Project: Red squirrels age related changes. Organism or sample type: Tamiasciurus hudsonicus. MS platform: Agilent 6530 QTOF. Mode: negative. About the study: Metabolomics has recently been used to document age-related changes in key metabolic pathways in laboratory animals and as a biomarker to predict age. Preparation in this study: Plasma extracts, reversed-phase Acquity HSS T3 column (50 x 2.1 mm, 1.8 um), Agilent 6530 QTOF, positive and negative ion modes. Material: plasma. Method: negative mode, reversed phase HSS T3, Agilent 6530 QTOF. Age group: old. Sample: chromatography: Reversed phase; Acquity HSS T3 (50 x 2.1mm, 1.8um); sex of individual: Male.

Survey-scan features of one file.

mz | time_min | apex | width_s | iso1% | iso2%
193.857 | 22.97 | 5.1e3 | 3 | - | -
313.170 | 22.97 | 4.9e3 | 3 | - | -
416.143 | 22.97 | 3.4e3 | 4 | - | -
589.446 | 22.97 | 3.2e3 | 4 | 54 | -
117.929 | 22.97 | 3.2e3 | 3 | - | -
657.399 | 22.97 | 2.6e3 | 5 | - | -
685.418 | 22.97 | 2.4e3 | 3 | - | -
681.432 | 22.97 | 2.3e3 | 5 | - | -
676.463 | 22.97 | 2.3e3 | 5 | - | -
195.853 | 22.97 | 2.2e3 | 2 | - | -
941.685 | 22.97 | 2.0e3 | 4 | 46 | -
395.274 | 22.97 | 2.0e3 | 3 | - | -
804.609 | 22.97 | 2.0e3 | 3 | 69 | -
448.167 | 22.97 | 1.9e3 | 4 | - | -
810.427 | 22.97 | 1.7e3 | 4 | - | -
832.644 | 22.97 | 1.1e4 | 3 | 50 | -
659.547 | 22.97 | 7.1e3 | 3 | 42 | 38
665.430 | 22.97 | 6.6e3 | 5 | 47 | 49
748.447 | 22.97 | 3.4e3 | 5 | 57 | 54
752.407 | 22.97 | 3.4e3 | 4 | 47 | 68
623.379 | 22.97 | 3.1e3 | 3 | - | -
153.868 | 22.97 | 3.1e3 | 4 | - | -
994.711 | 22.97 | 2.6e3 | 4 | 64 | 40
155.865 | 22.97 | 2.4e3 | 4 | - | -
682.423 | 22.97 | 1.6e3 | 5 | - | -
508.340 | 22.98 | 3.9e3 | 4 | - | -
900.643 | 22.98 | 3.3e3 | 3 | - | -
435.183 | 22.98 | 3.0e3 | 6 | - | -
755.519 | 22.98 | 2.9e3 | 3 | 61 | -
407.122 | 22.98 | 2.2e3 | 4 | - | -
712.451 | 22.98 | 2.1e3 | 5 | - | -
706.433 | 22.98 | 1.7e3 | 3 | - | -
710.462 | 22.99 | 4.3e3 | 5 | - | -
586.365 | 22.99 | 4.3e3 | 3 | - | -
696.443 | 22.99 | 3.2e3 | 2 | 60 | 25
409.120 | 22.99 | 3.1e3 | 4 | - | -
396.198 | 22.99 | 2.2e3 | 6 | - | -
367.242 | 23.00 | 5.9e3 | 6 | - | -
399.251 | 23.00 | 4.5e3 | 2 | - | -
431.187 | 23.00 | 3.8e3 | 3 | - | -
479.191 | 23.00 | 3.1e3 | 6 | - | -
634.427 | 23.00 | 2.8e3 | 3 | - | -
693.456 | 23.00 | 2.3e3 | 7 | - | -
688.456 | 23.00 | 2.3e3 | 6 | - | -
369.173 | 23.00 | 2.3e3 | 3 | - | -
450.165 | 23.00 | 1.6e3 | 7 | - | -
410.177 | 23.01 | 7.8e3 | 4 | - | -
678.456 | 23.01 | 6.8e3 | 3 | 54 | -
615.536 | 23.01 | 4.5e3 | 5 | 44 | -
740.475 | 23.01 | 4.5e3 | 2 | - | -
393.291 | 23.01 | 4.0e3 | 7 | - | -
456.203 | 23.01 | 2.2e3 | 6 | - | -
599.189 | 23.02 | 1.8e3 | 4 | - | -
523.287 | 23.03 | 1.7e3 | 4 | - | -
622.414 | 23.04 | 3.3e3 | 3 | - | -
398.174 | 23.04 | 2.5e3 | 5 | - | -
442.201 | 23.05 | 5.2e3 | 3 | - | -
337.235 | 23.05 | 4.8e3 | 5 | - | -
388.148 | 23.05 | 2.2e3 | 5 | - | -
370.176 | 23.05 | 1.8e3 | 4 | - | -
704.467 | 23.06 | 3.5e3 | 2 | - | -
315.254 | 23.06 | 2.1e3 | 3 | - | -
716.471 | 23.06 | 2.0e3 | 4 | - | -
407.188 | 23.07 | 1.0e4 | 3 | - | -
653.555 | 23.07 | 5.9e3 | 3 | 55 | 15
742.486 | 23.07 | 5.2e3 | 3 | 65 | -
365.223 | 23.07 | 4.2e3 | 4 | 26 | -
717.464 | 23.07 | 3.6e3 | 3 | 53 | 38
705.480 | 23.07 | 2.7e3 | 3 | - | -
637.517 | 23.07 | 2.4e3 | 2 | 46 | -
470.194 | 23.07 | 2.4e3 | 4 | - | -
511.227 | 23.07 | 2.4e3 | 4 | - | -
345.245 | 23.07 | 2.1e3 | 3 | - | -
698.458 | 23.07 | 2.1e3 | 3 | - | -
480.219 | 23.07 | 9.0e3 | 4 | 42 | 15
455.197 | 23.07 | 7.2e3 | 4 | 38 | 43
343.241 | 23.07 | 5.8e3 | 3 | 23 | -
436.191 | 23.07 | 4.6e3 | 4 | - | -
494.199 | 23.07 | 2.6e3 | 4 | - | -
353.268 | 23.07 | 2.0e3 | 3 | - | -
505.208 | 23.07 | 1.8e3 | 5 | - | -
447.165 | 23.08 | 3.7e3 | 4 | - | -
363.252 | 23.08 | 2.6e3 | 5 | - | -
730.483 | 23.08 | 2.1e3 | 2 | 56 | -
395.191 | 23.08 | 1.8e3 | 6 | - | -
468.217 | 23.09 | 2.7e3 | 5 | - | -
499.378 | 23.09 | 1.7e3 | 4 | - | -
397.332 | 23.10 | 2.9e3 | 3 | - | -
492.354 | 23.12 | 2.5e3 | 3 | 43 | -
138.894 | 23.12 | 1.8e3 | 6 | - | -
192.928 | 23.12 | 2.1e3 | 12 | - | -
610.409 | 23.13 | 3.2e3 | 3 | 46 | -
102.943 | 23.17 | 2.2e3 | 9 | - | -
119.908 | 23.17 | 4.5e3 | 5 | 12 | 35
242.944 | 23.18 | 1.7e3 | 9 | - | -
163.898 | 23.19 | 5.6e3 | 5 | - | -
173.928 | 23.19 | 5.1e3 | 4 | - | -
129.936 | 23.19 | 4.0e3 | 7 | - | -
481.331 | 23.19 | 2.7e3 | 10 | 43 | -
197.022 | 23.19 | 2.3e3 | 5 | - | -
